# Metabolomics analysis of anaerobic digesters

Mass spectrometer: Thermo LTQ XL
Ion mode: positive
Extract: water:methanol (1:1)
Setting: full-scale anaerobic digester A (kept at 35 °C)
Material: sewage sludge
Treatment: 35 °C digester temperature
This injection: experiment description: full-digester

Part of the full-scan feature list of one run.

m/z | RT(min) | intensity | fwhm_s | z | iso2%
673.624 | 16.81 | 9.9e3 | 4 | - | -
325.073 | 16.82 | 2.0e4 | 45 | - | -
130.159 | 16.84 | 3.4e5 | 26 | - | -
112.895 | 16.84 | 1.7e4 | 38 | - | -
297.965 | 16.84 | 1.3e4 | 79 | - | -
256.951 | 16.84 | 1.2e4 | 21 | - | -
306.263 | 16.84 | 8.2e3 | 11 | - | -
164.079 | 16.85 | 1.7e4 | 29 | - | -
664.619 | 16.85 | 1.2e4 | 10 | - | -
81.520 | 16.85 | 9.3e3 | 17 | - | -
255.989 | 16.85 | 9.0e3 | 4 | - | -
144.982 | 16.87 | 5.9e4 | 147 | - | -
198.950 | 16.87 | 1.1e4 | 22 | - | -
163.132 | 16.87 | 1.1e4 | 20 | - | -
118.086 | 16.88 | 1.9e4 | 19 | - | -
166.114 | 16.88 | 1.9e4 | 21 | - | -
105.042 | 16.88 | 1.5e4 | 25 | - | -
98.975 | 16.90 | 2.3e4 | 8 | - | -
104.992 | 16.90 | 2.0e4 | 7 | - | -
165.109 | 16.93 | 3.3e5 | 46 | - | -
74.096 | 16.93 | 2.3e5 | 48 | - | -
286.119 | 16.93 | 2.8e4 | 7 | - | -
325.069 | 16.93 | 1.4e4 | 10 | - | -
307.488 | 16.93 | 1.1e4 | 15 | - | -
261.130 | 16.93 | 1.0e4 | 13 | - | -
164.121 | 16.94 | 1.4e4 | 22 | - | -
158.981 | 16.94 | 9.1e3 | 32 | - | -
277.477 | 16.96 | 1.0e4 | 8 | - | -
98.975 | 16.97 | 1.4e4 | 5 | - | -
255.989 | 16.97 | 1.0e4 | 8 | - | -
191.022 | 16.97 | 1.0e4 | 7 | - | -
158.996 | 16.99 | 2.4e5 | 10 | - | -
146.980 | 16.99 | 2.5e4 | 47 | - | -
77.071 | 16.99 | 2.2e4 | 6 | - | -
479.276 | 16.99 | 1.5e4 | 43 | - | -
372.347 | 16.99 | 8.6e3 | 5 | - | -
87.091 | 17.00 | 2.4e4 | 14 | - | -
309.098 | 17.00 | 1.2e4 | 29 | - | -
167.110 | 17.00 | 1.1e4 | 70 | - | -
104.107 | 17.00 | 1.1e4 | 43 | - | -
164.106 | 17.02 | 6.6e4 | 9 | - | -
114.091 | 17.02 | 1.8e4 | 4 | - | -
213.934 | 17.02 | 1.1e4 | 28 | - | -
164.125 | 17.02 | 9.8e3 | 19 | - | -
202.027 | 17.03 | 1.1e4 | 28 | - | -
200.028 | 17.05 | 1.1e4 | 8 | - | -
212.087 | 17.05 | 8.1e3 | 9 | - | -
146.094 | 17.06 | 2.5e4 | 9 | - | -
60.043 | 17.08 | 9.4e3 | 18 | - | -
80.993 | 17.08 | 8.3e3 | 15 | - | -
200.019 | 17.09 | 1.6e4 | 13 | - | -
158.996 | 17.10 | 1.6e5 | 14 | - | -
200.042 | 17.10 | 8.7e3 | 7 | - | -
435.250 | 17.12 | 1.3e4 | 46 | - | -
297.965 | 17.12 | 8.3e3 | 21 | - | -
268.097 | 17.13 | 2.4e4 | 7 | - | -
326.067 | 17.13 | 1.8e4 | 21 | - | -
105.042 | 17.13 | 1.6e4 | 29 | - | -
391.284 | 17.13 | 1.2e4 | 16 | - | -
241.528 | 17.15 | 1.5e4 | 22 | - | -
168.122 | 17.15 | 9.9e3 | 7 | - | -
181.978 | 17.15 | 9.0e3 | 8 | - | -
139.990 | 17.15 | 8.3e3 | 18 | - | -
158.012 | 17.18 | 1.3e5 | 63 | - | -
98.975 | 17.18 | 3.5e4 | 5 | - | -
112.895 | 17.19 | 1.8e4 | 19 | - | -
87.091 | 17.19 | 1.7e4 | 12 | - | -
163.132 | 17.21 | 1.3e4 | 32 | - | -
195.122 | 17.21 | 8.9e3 | 23 | - | -
143.994 | 17.24 | 9.3e3 | 13 | - | -
302.305 | 17.25 | 8.3e3 | 29 | - | -
83.060 | 17.25 | 8.1e3 | 29 | - | -
164.103 | 17.27 | 3.6e4 | 10 | - | -
98.975 | 17.27 | 1.6e4 | 10 | - | -
200.042 | 17.27 | 8.7e3 | 19 | - | -
74.096 | 17.28 | 1.7e5 | 12 | - | -
164.106 | 17.28 | 6.6e4 | 11 | - | -
59.062 | 17.28 | 9.3e3 | 3 | - | -
100.112 | 17.30 | 8.1e3 | 35 | - | -
59.059 | 17.31 | 2.6e4 | 7 | - | -
164.121 | 17.31 | 1.0e4 | 8 | - | -
305.156 | 17.31 | 8.1e3 | 5 | - | -
200.027 | 17.33 | 2.7e4 | 9 | - | -
208.990 | 17.33 | 1.3e4 | 39 | - | -
294.929 | 17.33 | 1.2e4 | 10 | - | -
81.520 | 17.33 | 1.1e4 | 6 | - | -
289.112 | 17.33 | 1.1e4 | 35 | - | -
168.122 | 17.33 | 9.1e3 | 14 | - | -
158.996 | 17.34 | 1.6e5 | 18 | - | -
286.107 | 17.34 | 2.1e4 | 36 | - | -
286.105 | 17.34 | 1.4e4 | 16 | - | -
199.180 | 17.34 | 1.2e4 | 13 | - | -
77.004 | 17.34 | 8.2e3 | 8 | - | -
220.021 | 17.36 | 1.4e4 | 19 | - | -
77.071 | 17.37 | 2.3e4 | 23 | - | -
243.287 | 17.37 | 1.4e4 | 24 | - | -
165.109 | 17.39 | 3.2e5 | 17 | - | -
268.097 | 17.39 | 3.0e4 | 6 | - | -
146.093 | 17.39 | 2.0e4 | 16 | - | -
268.102 | 17.39 | 1.6e4 | 44 | - | -
87.091 | 17.39 | 1.5e4 | 21 | - | -
306.264 | 17.39 | 8.4e3 | 9 | - | -
181.028 | 17.40 | 3.4e5 | 29 | - | -
146.980 | 17.40 | 2.6e4 | 27 | - | -
309.099 | 17.40 | 1.3e4 | 6 | - | -
79.990 | 17.40 | 1.1e4 | 11 | - | -
358.368 | 17.40 | 9.6e3 | 27 | - | -
81.987 | 17.43 | 3.5e4 | 25 | - | -
105.042 | 17.43 | 1.5e4 | 10 | - | -
286.122 | 17.43 | 1.1e4 | 6 | - | -
138.938 | 17.43 | 1.0e4 | 73 | - | -
80.993 | 17.43 | 9.0e3 | 23 | - | -
192.052 | 17.45 | 8.9e3 | 6 | - | -
158.985 | 17.46 | 2.0e4 | 21 | - | -
414.320 | 17.46 | 1.3e4 | 16 | - | -
326.067 | 17.48 | 1.7e4 | 10 | - | -
167.963 | 17.49 | 1.4e4 | 33 | - | -
155.154 | 17.49 | 1.3e4 | 39 | - | -
297.965 | 17.49 | 9.3e3 | 22 | - | -
139.990 | 17.49 | 8.4e3 | 16 | - | -
325.072 | 17.51 | 2.1e4 | 26 | - | -
164.079 | 17.51 | 1.8e4 | 21 | - | -
104.992 | 17.51 | 1.1e4 | 19 | - | -
59.061 | 17.51 | 1.1e4 | 10 | - | -
256.951 | 17.52 | 1.2e4 | 8 | - | -
208.990 | 17.52 | 1.1e4 | 50 | - | -
124.087 | 17.52 | 8.9e3 | 6 | - | -
130.159 | 17.54 | 3.2e5 | 30 | - | -
74.096 | 17.54 | 2.1e5 | 81 | - | -
219.017 | 17.54 | 2.0e5 | 50 | - | -
316.001 | 17.54 | 1.6e4 | 26 | - | -
164.140 | 17.55 | 1.9e4 | 19 | - | -
104.992 | 17.55 | 1.6e4 | 28 | - | -
286.120 | 17.57 | 2.0e4 | 22 | - | -
204.016 | 17.57 | 1.6e4 | 8 | - | -
306.263 | 17.57 | 1.1e4 | 21 | - | -
181.978 | 17.57 | 8.6e3 | 4 | - | -
317.989 | 17.57 | 8.4e3 | 9 | - | -
166.116 | 17.57 | 8.1e3 | 11 | - | -
267.172 | 17.58 | 1.1e4 | 45 | - | -
193.142 | 17.58 | 8.0e3 | 7 | - | -
112.895 | 17.60 | 1.8e4 | 49 | - | -
158.153 | 17.60 | 9.1e3 | 9 | - | -
183.061 | 17.61 | 9.3e3 | 17 | - | -
120.966 | 17.63 | 1.9e4 | 7 | - | -
65.019 | 17.63 | 9.3e3 | 32 | - | -
158.996 | 17.64 | 1.8e5 | 10 | - | -
98.975 | 17.64 | 2.4e4 | 7 | - | -
261.130 | 17.64 | 9.1e3 | 10 | - | -
165.050 | 17.66 | 1.0e4 | 5 | - | -
164.079 | 17.67 | 1.4e4 | 10 | - | -
163.132 | 17.67 | 8.7e3 | 20 | - | -
164.106 | 17.68 | 7.8e4 | 8 | - | -
325.073 | 17.68 | 1.7e4 | 8 | - | -
220.021 | 17.68 | 1.1e4 | 21 | - | -
289.113 | 17.68 | 1.1e4 | 30 | - | -
146.094 | 17.70 | 1.8e4 | 7 | - | -
222.152 | 17.70 | 8.1e3 | 8 | - | -
140.001 | 17.71 | 3.2e5 | 4 | - | -
81.987 | 17.71 | 2.6e4 | 7 | - | -
200.996 | 17.71 | 1.1e4 | 63 | - | -
105.042 | 17.71 | 1.0e4 | 8 | - | -
309.098 | 17.73 | 1.1e4 | 21 | - | -
114.091 | 17.74 | 2.2e4 | 79 | - | -
118.086 | 17.76 | 2.2e4 | 13 | - | -
324.061 | 17.76 | 8.2e3 | 6 | - | -
105.042 | 17.77 | 1.8e4 | 18 | - | -
286.122 | 17.77 | 1.4e4 | 13 | - | -
455.347 | 17.77 | 1.3e4 | 36 | - | -
200.028 | 17.77 | 1.0e4 | 7 | - | -
200.019 | 17.79 | 1.5e4 | 6 | - | -
98.975 | 17.79 | 9.8e3 | 10 | - | -
277.478 | 17.80 | 8.1e3 | 6 | - | -
193.143 | 17.80 | 8.1e3 | 22 | - | -
104.992 | 17.83 | 1.2e4 | 9 | - | -
305.087 | 17.85 | 1.0e4 | 12 | - | -
268.097 | 17.86 | 3.1e4 | 11 | - | -
288.117 | 17.86 | 1.9e4 | 23 | - | -
198.950 | 17.86 | 1.4e4 | 10 | - | -
414.321 | 17.86 | 1.4e4 | 18 | - | -
523.302 | 17.86 | 1.2e4 | 34 | - | -
139.990 | 17.86 | 8.4e3 | 8 | - | -
213.934 | 17.88 | 8.1e3 | 11 | - | -
358.012 | 17.89 | 8.6e3 | 15 | - | -
164.120 | 17.91 | 2.1e4 | 4 | - | -
158.985 | 17.91 | 1.3e4 | 22 | - | -
193.143 | 17.91 | 9.9e3 | 5 | - | -
165.109 | 17.92 | 3.4e5 | 21 | - | -
181.028 | 17.92 | 3.1e5 | 21 | - | -
164.101 | 17.92 | 2.3e4 | 12 | - | -
155.154 | 17.92 | 1.2e4 | 12 | - | -
256.953 | 17.92 | 1.2e4 | 7 | - | -
192.052 | 17.92 | 8.8e3 | 10 | - | -
202.027 | 17.94 | 1.1e4 | 26 | - | -
60.057 | 17.94 | 8.7e3 | 13 | - | -
158.996 | 17.97 | 1.1e5 | 62 | - | -
326.066 | 17.97 | 1.9e4 | 21 | - | -
141.005 | 17.97 | 1.4e4 | 14 | - | -
274.274 | 17.97 | 9.6e3 | 8 | - | -
502.373 | 17.97 | 9.2e3 | 6 | - | -
325.072 | 17.98 | 2.2e4 | 21 | - | -
118.086 | 17.98 | 2.1e4 | 12 | - | -
98.975 | 17.98 | 1.2e4 | 8 | - | -
80.993 | 17.98 | 9.1e3 | 12 | - | -
83.060 | 18.00 | 1.1e4 | 8 | - | -
449.216 | 18.00 | 9.8e3 | 21 | - | -
114.091 | 18.01 | 1.2e4 | 12 | - | -
398.002 | 18.01 | 9.8e3 | 14 | - | -
166.114 | 18.06 | 1.6e4 | 17 | - | -
167.110 | 18.06 | 1.3e4 | 28 | - | -
104.107 | 18.06 | 1.1e4 | 26 | - | -
165.109 | 18.10 | 3.5e5 | 5 | - | -
288.117 | 18.10 | 1.4e4 | 23 | - | -
140.001 | 18.12 | 3.4e5 | 4 | - | -
164.106 | 18.12 | 7.2e4 | 19 | - | -
77.071 | 18.12 | 1.9e4 | 13 | - | -
286.106 | 18.12 | 1.8e4 | 36 | - | -
268.103 | 18.12 | 1.5e4 | 46 | - | -
98.975 | 18.12 | 1.3e4 | 9 | - | -
294.929 | 18.12 | 1.2e4 | 26 | - | -
164.096 | 18.12 | 1.1e4 | 17 | - | -
81.987 | 18.13 | 3.6e4 | 15 | - | -
306.263 | 18.13 | 1.0e4 | 22 | - | -
118.086 | 18.15 | 1.6e4 | 17 | - | -
105.042 | 18.15 | 1.3e4 | 32 | - | -
155.154 | 18.16 | 1.3e4 | 7 | - | -
112.895 | 18.18 | 1.8e4 | 25 | - | -
140.001 | 18.19 | 3.1e5 | 4 | - | -
326.066 | 18.19 | 1.6e4 | 35 | - | -
98.975 | 18.19 | 1.6e4 | 6 | - | -
219.037 | 18.19 | 9.9e3 | 21 | - | -
354.941 | 18.21 | 1.7e4 | 20 | - | -
164.121 | 18.21 | 1.6e4 | 16 | - | -
212.086 | 18.21 | 1.2e4 | 20 | - | -
202.027 | 18.21 | 9.2e3 | 13 | - | -
146.094 | 18.22 | 2.4e4 | 5 | - | -
523.302 | 18.24 | 1.0e4 | 24 | - | -
391.284 | 18.25 | 1.7e4 | 36 | - | -
192.052 | 18.25 | 8.4e3 | 17 | - | -
104.992 | 18.27 | 1.3e4 | 41 | - | -
181.028 | 18.28 | 3.1e5 | 19 | - | -
140.001 | 18.28 | 3.0e5 | 4 | - | -
130.159 | 18.28 | 2.8e5 | 30 | - | -
114.091 | 18.30 | 1.2e4 | 15 | - | -
193.143 | 18.30 | 1.2e4 | 13 | - | -
220.020 | 18.30 | 9.4e3 | 21 | - | -
65.019 | 18.30 | 8.3e3 | 9 | - | -
325.072 | 18.31 | 2.5e4 | 8 | - | -
286.107 | 18.31 | 2.4e4 | 14 | - | -
289.112 | 18.31 | 1.1e4 | 18 | - | -
83.060 | 18.31 | 9.6e3 | 17 | - | -
158.153 | 18.31 | 8.1e3 | 18 | - | -
59.059 | 18.33 | 3.5e4 | 4 | - | -
164.080 | 18.33 | 2.4e4 | 4 | - | -
158.985 | 18.33 | 1.0e4 | 26 | - | -
164.140 | 18.34 | 2.2e4 | 32 | - | -
288.117 | 18.34 | 1.4e4 | 26 | - | -
104.992 | 18.34 | 9.5e3 | 6 | - | -
286.122 | 18.36 | 1.8e4 | 19 | - | -
316.001 | 18.36 | 1.0e4 | 22 | - | -
286.125 | 18.37 | 8.3e3 | 7 | - | -
96.921 | 18.40 | 1.3e4 | 13 | - | -
325.072 | 18.42 | 1.9e4 | 11 | - | -
151.096 | 18.43 | 1.4e4 | 10 | - | -
158.983 | 18.43 | 9.9e3 | 15 | - | -
80.993 | 18.43 | 7.9e3 | 17 | - | -
140.001 | 18.45 | 2.8e5 | 12 | - | -
287.116 | 18.45 | 1.7e5 | 144 | - | -
98.975 | 18.45 | 1.2e4 | 15 | - | -
198.950 | 18.45 | 1.1e4 | 20 | - | -
60.057 | 18.45 | 9.9e3 | 7 | - | -
507.328 | 18.45 | 9.7e3 | 49 | - | -
165.109 | 18.46 | 3.5e5 | 4 | - | -
168.122 | 18.46 | 1.0e4 | 12 | - | -
164.106 | 18.48 | 8.9e4 | 7 | - | -
166.116 | 18.48 | 1.2e4 | 4 | - | -
302.305 | 18.48 | 9.8e3 | 64 | - | -
286.119 | 18.49 | 2.7e4 | 9 | - | -
200.019 | 18.49 | 1.7e4 | 21 | - | -
200.026 | 18.49 | 1.6e4 | 12 | - | -
200.018 | 18.49 | 1.3e4 | 9 | - | -
181.028 | 18.51 | 3.0e5 | 15 | - | -
193.143 | 18.51 | 1.2e4 | 10 | - | -
294.929 | 18.51 | 8.7e3 | 12 | - | -
165.050 | 18.51 | 8.7e3 | 7 | - | -
140.001 | 18.54 | 3.3e5 | 12 | - | -
164.079 | 18.54 | 1.7e4 | 11 | - | -
118.086 | 18.54 | 1.2e4 | 5 | - | -
104.107 | 18.54 | 8.3e3 | 23 | - | -
164.114 | 18.55 | 6.3e4 | 5 | - | -
164.094 | 18.55 | 1.2e4 | 25 | - | -
124.087 | 18.55 | 1.2e4 | 7 | - | -
114.091 | 18.55 | 1.0e4 | 5 | - | -
326.066 | 18.57 | 1.7e4 | 58 | - | -
325.072 | 18.58 | 2.1e4 | 15 | - | -
406.201 | 18.58 | 8.1e3 | 8 | - | -
130.159 | 18.59 | 3.0e5 | 29 | - | -
81.987 | 18.59 | 2.5e4 | 9 | - | -
202.027 | 18.59 | 8.2e3 | 18 | - | -
200.042 | 18.59 | 7.9e3 | 8 | - | -
243.287 | 18.61 | 8.6e3 | 20 | - | -
164.106 | 18.62 | 9.3e4 | 21 | - | -
59.059 | 18.67 | 3.2e4 | 4 | - | -
164.103 | 18.67 | 2.7e4 | 25 | - | -
286.107 | 18.67 | 2.5e4 | 15 | - | -
286.121 | 18.67 | 2.4e4 | 17 | - | -
105.042 | 18.67 | 1.3e4 | 22 | - | -
79.990 | 18.67 | 1.2e4 | 12 | - | -
120.966 | 18.68 | 1.8e4 | 7 | - | -
288.117 | 18.68 | 1.4e4 | 6 | - | -
138.938 | 18.68 | 1.1e4 | 12 | - | -
66.150 | 18.68 | 1.0e4 | 208 | - | -
140.001 | 18.70 | 2.7e5 | 21 | - | -
146.094 | 18.70 | 1.6e4 | 18 | - | -
80.993 | 18.70 | 1.1e4 | 4 | - | -
165.050 | 18.70 | 8.0e3 | 7 | - | -
172.152 | 18.70 | 7.9e3 | 9 | - | -
268.097 | 18.71 | 2.2e4 | 33 | 1 | -
206.991 | 18.71 | 1.2e4 | 16 | - | -
309.098 | 18.71 | 1.1e4 | 37 | - | -
305.087 | 18.73 | 1.1e4 | 22 | - | -
87.091 | 18.73 | 9.8e3 | 31 | - | -
220.020 | 18.74 | 8.2e3 | 20 | - | -
101.071 | 18.76 | 3.1e4 | 27 | - | -
112.896 | 18.76 | 1.2e4 | 9 | - | -
267.171 | 18.76 | 8.3e3 | 15 | - | -
398.001 | 18.76 | 8.0e3 | 30 | - | -
166.106 | 18.77 | 2.2e5 | 207 | - | -
124.086 | 18.77 | 1.4e4 | 30 | - | -
118.086 | 18.82 | 1.8e4 | 26 | - | -
286.122 | 18.82 | 1.7e4 | 14 | - | -
181.028 | 18.83 | 2.5e5 | 150 | - | -
164.123 | 18.83 | 1.1e4 | 23 | - | -
165.109 | 18.85 | 3.3e5 | 4 | - | -
124.094 | 18.85 | 1.7e4 | 18 | - | -
325.072 | 18.86 | 1.9e4 | 13 | - | -
288.118 | 18.88 | 1.3e4 | 5 | - | -
204.016 | 18.88 | 1.1e4 | 7 | - | -
294.929 | 18.88 | 7.9e3 | 8 | - | -
164.106 | 18.89 | 6.6e4 | 10 | - | -
237.979 | 18.89 | 8.6e3 | 11 | - | -
302.305 | 18.89 | 8.6e3 | 56 | - | -
98.975 | 18.92 | 1.4e4 | 26 | - | -
146.094 | 18.92 | 1.4e4 | 17 | - | -
61.047 | 18.92 | 1.1e4 | 14 | - | -
164.129 | 18.92 | 9.5e3 | 17 | - | -
104.107 | 18.92 | 9.4e3 | 30 | - | -
112.895 | 18.94 | 1.6e4 | 13 | - | -
286.120 | 18.95 | 2.5e4 | 34 | - | -
109.076 | 18.95 | 9.7e3 | 15 | - | -
382.028 | 18.98 | 8.2e3 | 11 | - | -
182.031 | 19.00 | 1.8e4 | 23 | - | -
164.140 | 19.00 | 1.4e4 | 5 | - | -
164.079 | 19.01 | 1.6e4 | 13 | - | -
217.049 | 19.01 | 1.2e4 | 18 | - | -
316.001 | 19.01 | 1.0e4 | 29 | - | -
200.019 | 19.01 | 1.0e4 | 13 | - | -
155.154 | 19.01 | 8.8e3 | 16 | - | -
59.061 | 19.03 | 1.8e4 | 10 | - | -
165.109 | 19.04 | 3.6e5 | 9 | - | -
200.026 | 19.04 | 2.4e4 | 13 | - | -
114.091 | 19.04 | 1.0e4 | 9 | - | -
64.015 | 19.07 | 3.5e5 | 4 | - | -
325.072 | 19.07 | 2.1e4 | 13 | - | -
178.125 | 19.09 | 4.2e4 | 78 | - | -
199.001 | 19.09 | 1.6e4 | 41 | - | -
166.106 | 19.10 | 2.4e5 | 43 | - | -
146.093 | 19.10 | 3.1e4 | 4 | - | -
286.105 | 19.10 | 2.0e4 | 12 | - | -
243.287 | 19.10 | 1.5e4 | 7 | - | -
140.001 | 19.12 | 2.8e5 | 19 | - | -
158.996 | 19.12 | 1.1e5 | 57 | - | -
164.106 | 19.12 | 7.9e4 | 8 | - | -
120.966 | 19.12 | 2.5e4 | 49 | - | -
146.094 | 19.12 | 2.4e4 | 4 | - | -
286.122 | 19.12 | 1.5e4 | 7 | - | -
184.045 | 19.12 | 7.9e3 | 11 | - | -
74.096 | 19.13 | 1.9e5 | 92 | 1 | -
286.099 | 19.13 | 9.3e3 | 13 | - | -
274.273 | 19.13 | 8.9e3 | 5 | - | -
147.096 | 19.15 | 9.5e3 | 6 | - | -
158.985 | 19.15 | 8.9e3 | 32 | - | -
306.263 | 19.15 | 8.0e3 | 32 | - | -
217.049 | 19.16 | 9.0e3 | 6 | - | -
165.109 | 19.18 | 3.5e5 | 4 | - | -
325.073 | 19.18 | 2.5e4 | 31 | - | -
146.980 | 19.18 | 2.3e4 | 31 | - | -
130.058 | 19.18 | 8.4e3 | 21 | - | -
241.528 | 19.19 | 1.2e4 | 5 | - | -
64.015 | 19.21 | 3.3e5 | 5 | - | -
164.079 | 19.21 | 2.3e4 | 18 | - | -
202.027 | 19.21 | 9.1e3 | 11 | - | -
288.117 | 19.22 | 1.7e4 | 17 | - | -
192.141 | 19.24 | 8.1e4 | 305 | - | -
151.096 | 19.24 | 1.3e4 | 16 | - | -
435.250 | 19.24 | 1.3e4 | 49 | - | -
200.019 | 19.24 | 1.2e4 | 16 | - | -
316.001 | 19.24 | 8.9e3 | 11 | - | -
414.953 | 19.24 | 8.6e3 | 13 | - | -
158.153 | 19.24 | 8.1e3 | 9 | - | -
